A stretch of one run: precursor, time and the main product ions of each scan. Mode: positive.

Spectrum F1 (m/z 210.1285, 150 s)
<masses>191.132 192.107 193.128</masses>
<heights>0.265 1.000 0.519</heights>

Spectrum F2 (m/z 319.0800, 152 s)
<masses>94.080 128.954 141.960 153.065 175.097 191.016 201.055 212.823 217.842 231.207 256.096 256.996 259.115 275.007 287.007 300.231 302.102 305.017</masses>
<heights>0.091 0.192 0.084 0.088 0.086 0.140 0.131 0.092 0.119 0.088 0.156 0.183 0.296 0.691 0.288 0.102 0.195 1.000</heights>

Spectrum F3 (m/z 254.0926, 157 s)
<masses>87.029 114.099 128.875 134.051 141.127 148.167 149.111 167.097 172.051 178.228 180.141 185.048 186.935 195.131 196.147 207.079 207.839 209.181 219.127 222.124 223.182 236.254 237.154</masses>
<heights>0.040 0.031 0.039 0.062 0.035 0.034 0.131 0.076 0.411 0.058 0.046 0.041 0.110 0.421 0.076 0.079 0.066 0.136 0.140 0.217 0.042 1.000 0.896</heights>

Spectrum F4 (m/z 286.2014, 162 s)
<masses>85.038 125.022 204.172 226.112 227.087 268.231 269.158</masses>
<heights>0.182 0.031 0.329 0.039 1.000 0.040 0.037</heights>

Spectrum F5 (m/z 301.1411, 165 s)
<masses>128.954 136.949 140.115 241.097 241.145 242.149 245.081 255.113 256.117 257.131 269.133 272.148 283.107 284.113 301.145</masses>
<heights>0.024 0.006 0.006 0.008 0.009 0.006 0.013 0.136 0.009 0.005 0.007 0.009 0.024 0.009 1.000</heights>

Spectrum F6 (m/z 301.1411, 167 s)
<masses>120.042 140.120 144.092 159.105 171.032 177.144 184.114 197.096 209.249 213.160 214.187 219.062 240.256 241.043 243.209 245.151 255.170 256.208 257.152 259.290 265.199 269.048 273.127 283.164 284.122 284.996 293.223</masses>
<heights>0.056 0.031 0.060 0.031 0.031 0.032 0.082 0.083 0.141 0.058 0.042 0.104 0.085 0.122 0.037 0.114 0.537 0.125 0.449 0.066 0.037 0.071 0.060 0.862 1.000 0.062 0.139</heights>

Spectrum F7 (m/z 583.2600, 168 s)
<masses>253.090 254.042 295.103 296.019 297.044 298.025 299.061 501.010 539.227 565.271 566.262</masses>
<heights>0.032 0.030 0.091 0.138 1.000 0.039 0.176 0.055 0.087 0.084 0.088</heights>

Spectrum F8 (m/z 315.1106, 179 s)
<masses>171.165 187.107 241.171 245.082 255.193 256.204 269.281 283.113 287.256 297.269 298.257</masses>
<heights>0.044 0.030 0.041 0.032 1.000 0.220 0.071 0.850 0.065 0.471 0.112</heights>

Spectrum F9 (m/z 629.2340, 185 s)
<masses>331.070 332.037 343.040 344.043</masses>
<heights>1.000 0.075 0.374 0.035</heights>

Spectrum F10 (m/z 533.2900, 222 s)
<masses>255.304 271.326 353.227 357.355 359.090 368.979 380.928 389.299 401.307 413.329 417.320 419.466 431.351 433.228 435.246 437.333 442.313 443.308 446.261 448.456 449.165 451.037 459.305 469.318 470.333 473.062 474.007 475.272 489.478 497.290 501.306 505.080 515.455 516.464 524.868 525.540</masses>
<heights>0.039 0.036 0.038 0.036 0.049 0.119 0.035 0.064 0.058 0.129 0.036 0.053 0.051 0.073 0.039 0.034 0.043 0.127 0.057 0.065 0.042 0.359 0.048 0.441 0.034 0.403 0.062 0.251 0.071 0.043 0.869 0.040 1.000 0.350 0.194 0.091</heights>

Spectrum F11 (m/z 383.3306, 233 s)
<masses>81.064 107.122 109.103 147.075 155.170 157.078 159.180 163.175 175.209 177.137 185.139 197.039 201.069 213.150 227.210 229.208 247.165 253.248 271.187 285.195 295.208 301.234 303.272 323.054 324.204 325.256 327.249 337.264 339.110 347.211 355.307 365.265 366.231</masses>
<heights>0.064 0.032 0.031 0.056 0.042 0.141 0.033 0.064 0.064 0.039 0.034 0.034 0.050 0.037 0.042 0.063 0.119 0.064 0.106 0.072 0.046 0.037 0.041 0.091 0.059 0.094 0.110 0.047 0.039 0.049 0.074 1.000 0.137</heights>

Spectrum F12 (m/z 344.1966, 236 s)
<masses>96.874 97.951 104.992 117.087 128.954 144.103 180.979 262.899 262.982 280.909 284.718 285.209 297.124</masses>
<heights>0.068 0.068 1.000 0.064 0.357 0.099 0.102 0.325 0.643 0.191 0.071 0.387 0.185</heights>

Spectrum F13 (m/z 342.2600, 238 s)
<masses>85.014 181.090 283.144</masses>
<heights>0.229 0.103 1.000</heights>

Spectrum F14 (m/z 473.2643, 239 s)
<masses>95.085 119.085 128.954 154.864 156.947 158.155 164.917 169.183 226.172 231.212 311.748 336.948 348.408 357.147 361.157 367.249 371.796 391.173 409.174 413.339 417.219 429.942 437.342 455.352</masses>
<heights>0.458 0.349 0.475 0.205 0.239 0.211 0.301 0.252 0.274 0.237 0.257 0.323 0.220 1.000 0.763 0.234 0.268 0.523 0.696 0.363 0.669 0.249 0.815 0.915</heights>

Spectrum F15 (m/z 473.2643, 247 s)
<masses>134.143 155.108 201.195 231.179 243.750 253.198 260.124 267.106 279.293 301.282 309.221 317.044 353.222 354.854 357.279 361.690 385.420 389.217 391.228 399.256 405.033 409.439 413.360 415.198 417.341 419.244 427.467 430.724 432.105 437.386 446.903 454.402 455.314 456.388 458.734 464.785</masses>
<heights>0.070 0.082 0.065 0.098 0.113 0.081 0.075 0.085 0.085 0.082 0.208 0.062 0.105 0.107 0.275 0.130 0.059 0.159 0.159 0.070 0.113 0.076 0.328 0.778 0.176 0.141 0.293 0.082 0.084 0.430 0.113 0.116 1.000 0.266 0.530 0.123</heights>

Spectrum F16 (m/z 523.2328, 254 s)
<masses>266.336 281.248 295.116 361.247 379.468 385.360 389.279 391.341 393.909 395.295 405.124 406.156 406.967 422.092 423.287 428.354 438.778 440.875 445.292 447.062 461.375 463.080 464.562 465.175 465.869 479.151 480.022 485.307 487.062 491.234 503.452 504.502 505.437 506.206 512.396 514.178</masses>
<heights>0.053 0.055 0.041 0.041 0.072 0.140 0.052 0.065 0.079 0.122 0.122 0.040 0.086 0.054 0.044 0.042 0.055 0.067 0.070 0.068 0.069 0.313 0.288 1.000 0.101 0.281 0.045 0.058 0.158 0.059 0.042 0.908 0.821 0.092 0.045 0.069</heights>

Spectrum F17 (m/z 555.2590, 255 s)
<masses>467.293 473.124 496.582 497.225 499.045 519.302 536.699 537.539</masses>
<heights>0.034 0.041 0.123 1.000 0.044 0.032 0.039 0.105</heights>

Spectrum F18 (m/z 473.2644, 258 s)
<masses>263.250 281.218 325.367 335.278 339.222 341.240 343.225 347.323 354.949 356.415 357.155 361.345 369.350 377.367 388.246 388.917 391.177 391.997 392.923 395.418 399.270 409.366 413.259 415.113 416.110 417.317 419.307 427.382 429.010 430.067 431.235 437.391 442.335 446.899 455.299 456.279</masses>
<heights>0.042 0.049 0.039 0.071 0.079 0.048 0.104 0.043 0.041 0.063 0.139 0.054 0.041 0.048 0.041 0.160 0.181 0.046 0.048 0.041 0.071 0.047 0.455 0.710 0.061 0.757 0.054 0.075 0.141 0.054 0.079 0.565 0.046 0.073 1.000 0.116</heights>

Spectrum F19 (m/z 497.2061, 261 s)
<masses>197.012 401.179 419.155 440.095 441.097 447.173 465.150 479.185</masses>
<heights>0.126 0.439 1.000 0.072 0.088 0.235 0.575 0.262</heights>

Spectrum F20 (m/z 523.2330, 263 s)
<masses>406.829 440.952 463.127 465.149 485.355 504.535 505.581</masses>
<heights>0.049 0.036 0.082 1.000 0.046 0.100 0.034</heights>

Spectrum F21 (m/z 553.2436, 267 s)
<masses>465.238 466.230 493.246 495.253 535.276</masses>
<heights>0.508 0.490 0.042 1.000 0.081</heights>

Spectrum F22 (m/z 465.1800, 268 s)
<masses>331.162 387.196 408.220 409.127 433.159 447.254</masses>
<heights>0.041 0.615 0.078 0.866 1.000 0.033</heights>

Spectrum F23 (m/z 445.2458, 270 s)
<masses>197.176 217.092 223.182 225.160 247.167 284.899 294.896 317.260 325.096 329.081 331.263 333.049 335.327 341.061 343.175 359.090 361.323 362.954 381.392 385.011 386.962 391.281 399.286 409.297 410.205 416.240 427.252 428.994 434.882 436.523 443.189</masses>
<heights>0.034 0.041 0.034 0.040 0.050 0.033 0.073 0.043 0.039 0.055 0.100 0.057 0.069 0.082 0.036 0.081 0.059 0.245 0.060 0.119 0.136 0.083 0.099 0.254 0.034 0.035 1.000 0.398 0.032 0.041 0.032</heights>

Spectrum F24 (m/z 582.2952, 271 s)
<masses>195.042 313.120 369.183 439.128 495.190</masses>
<heights>0.317 0.072 0.170 0.766 1.000</heights>

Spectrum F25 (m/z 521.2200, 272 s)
<masses>264.247 265.305 280.323 409.306 461.180 462.688 485.184 502.537 503.496 504.390</masses>
<heights>0.188 0.062 0.045 0.044 0.083 0.051 0.057 1.000 0.558 0.040</heights>

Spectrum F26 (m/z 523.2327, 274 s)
<masses>193.171 385.370 416.227 422.284 440.961 447.243 463.117 465.115 485.280 487.411 504.329 505.375</masses>
<heights>0.031 0.032 0.035 0.049 0.032 0.031 0.092 1.000 0.048 0.033 0.144 0.147</heights>

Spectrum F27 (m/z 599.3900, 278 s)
<masses>166.149 184.138 216.096 298.155 302.168 385.249 459.204 467.335 499.292 539.154 581.253</masses>
<heights>0.042 0.531 0.267 1.000 0.106 0.230 0.040 0.135 0.393 0.109 0.031</heights>

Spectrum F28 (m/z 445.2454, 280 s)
<masses>169.176 221.147 297.163 333.052 343.095 363.190 367.258 384.933 387.045 391.374 418.788 426.179 427.360 428.289 429.126 436.837</masses>
<heights>0.049 0.031 0.096 0.052 0.057 0.036 0.060 0.250 0.150 0.073 0.078 0.069 1.000 0.083 0.389 0.177</heights>

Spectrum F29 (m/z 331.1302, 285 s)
<masses>83.089 101.071 175.018 181.137 227.044 231.030 271.171 275.123 285.246 295.116 313.286</masses>
<heights>0.085 0.054 0.652 0.059 0.067 0.323 0.050 1.000 0.031 0.047 0.143</heights>

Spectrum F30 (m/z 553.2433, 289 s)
<masses>135.104 161.125 219.189 287.225 311.248 320.303 327.155 335.268 377.280 387.191 397.348 415.388 423.502 433.301 437.217 455.698 466.406 468.343 469.164 471.058 478.419 481.513 485.061 493.148 494.184 495.185 507.305 509.106 510.371 517.407 518.362 520.122 521.366 534.724 535.416 536.415</masses>
<heights>0.053 0.074 0.054 0.066 0.219 0.099 0.073 0.065 0.206 0.053 0.076 0.054 0.053 0.133 0.089 0.065 0.120 0.059 0.213 0.205 0.076 0.078 0.074 0.627 0.208 1.000 0.084 0.245 0.053 0.472 0.057 0.060 0.079 0.283 0.933 0.105</heights>

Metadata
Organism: Homo sapiens
Acquired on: LTQ Velos ETD
Material: blood plasma
Clinical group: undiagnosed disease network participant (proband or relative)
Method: LC-MS/MS lipidomics, positive mode
Project: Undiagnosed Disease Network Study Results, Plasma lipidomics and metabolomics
